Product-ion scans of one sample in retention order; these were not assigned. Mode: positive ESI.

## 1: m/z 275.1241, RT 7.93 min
62.982 [100]
69.071 [5]
88.998 [58]
132.988 [19]
148.182 [5]
213.124 [6]

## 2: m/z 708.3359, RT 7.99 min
93.071 [15]
95.050 [5]
121.067 [100]
125.002 [9]
147.082 [6]
165.094 [20]
169.027 [6]
209.121 [15]
394.043 [4]
691.314 [6]

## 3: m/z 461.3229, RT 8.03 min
70.066 [39]
112.077 [7]
114.056 [23]
115.088 [22]
116.072 [59]
136.077 [9]
153.104 [8]
154.088 [7]
157.099 [8]
158.083 [6]
164.072 [5]
171.115 [6]
172.099 [21]
187.109 [4]
199.110 [16]
217.121 [100]
235.132 [17]
324.260 [5]
342.270 [7]
425.306 [7]
443.317 [4]
461.330 [35]

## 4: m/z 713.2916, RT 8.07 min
146.983 [8]
238.974 [6]
275.133 [57]
293.140 [9]
319.160 [26]
337.121 [7]
337.171 [100]
381.199 [59]
399.130 [15]
417.139 [18]
443.157 [17]
499.175 [5]

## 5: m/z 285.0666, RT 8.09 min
56.942 [4]
59.930 [4]
72.937 [19]
73.945 [4]
90.948 [17]
96.961 [6]
97.968 [9]
100.957 [29]
105.934 [5]
113.964 [100]
115.964 [5]
118.967 [28]
127.980 [4]
127.992 [3]
128.951 [8]
128.962 [3]
131.974 [4]
131.987 [6]
132.996 [4]
141.959 [56]
141.996 [11]
159.970 [11]

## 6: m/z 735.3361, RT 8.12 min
91.055 [7]
93.071 [16]
95.050 [7]
121.067 [100]
125.001 [5]
147.082 [5]
165.094 [29]
209.121 [10]
357.406 [3]
367.111 [3]
367.390 [3]
563.513 [10]
621.822 [3]

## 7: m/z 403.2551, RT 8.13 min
70.065 [12]
163.032 [6]
175.083 [18]
177.063 [100]
201.063 [9]
219.074 [76]
260.909 [5]
403.251 [30]

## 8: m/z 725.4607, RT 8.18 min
98.061 [5]
120.083 [10]
126.057 [4]
126.130 [8]
167.121 [2]
195.116 [2]
217.138 [13]
225.200 [11]
245.133 [11]
253.196 [7]
263.144 [3]
279.176 [8]
342.187 [4]
360.198 [6]
376.231 [17]
473.168 [3]
473.203 [4]
473.285 [100]

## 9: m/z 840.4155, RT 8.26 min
89.059 [4]
91.054 [4]
93.070 [12]
95.049 [6]
103.054 [2]
119.049 [3]
121.065 [100]
125.000 [8]
133.086 [3]
147.080 [8]
149.096 [2]
151.016 [2]
165.091 [50]
169.026 [6]
191.107 [2]
209.117 [14]
213.052 [2]
257.079 [3]
301.104 [2]
439.174 [9]
483.200 [7]
823.391 [15]

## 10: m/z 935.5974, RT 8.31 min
120.080 [6]
217.134 [7]
227.142 [6]
245.128 [9]
249.989 [6]
254.831 [6]
265.190 [9]
342.323 [8]
364.260 [11]
376.227 [11]
463.332 [19]
473.278 [100]
473.350 [7]
627.924 [6]
683.464 [6]
919.041 [7]
920.661 [8]

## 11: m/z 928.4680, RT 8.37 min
121.065 [100]
125.000 [16]
147.079 [9]
156.915 [8]
165.091 [42]
209.120 [11]
225.146 [9]
483.199 [16]
495.398 [10]
527.223 [13]

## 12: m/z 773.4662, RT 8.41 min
115.921 [4]
447.350 [6]
573.350 [11]
577.468 [6]
623.700 [6]
632.571 [23]
654.910 [6]
688.375 [10]
773.468 [100]

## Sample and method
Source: Burkholderia
Instrument: Orbitrap ID-X
Extract: butanol
Medium: M20
Method: Orbitrap ID-X LC-MS/MS
Title: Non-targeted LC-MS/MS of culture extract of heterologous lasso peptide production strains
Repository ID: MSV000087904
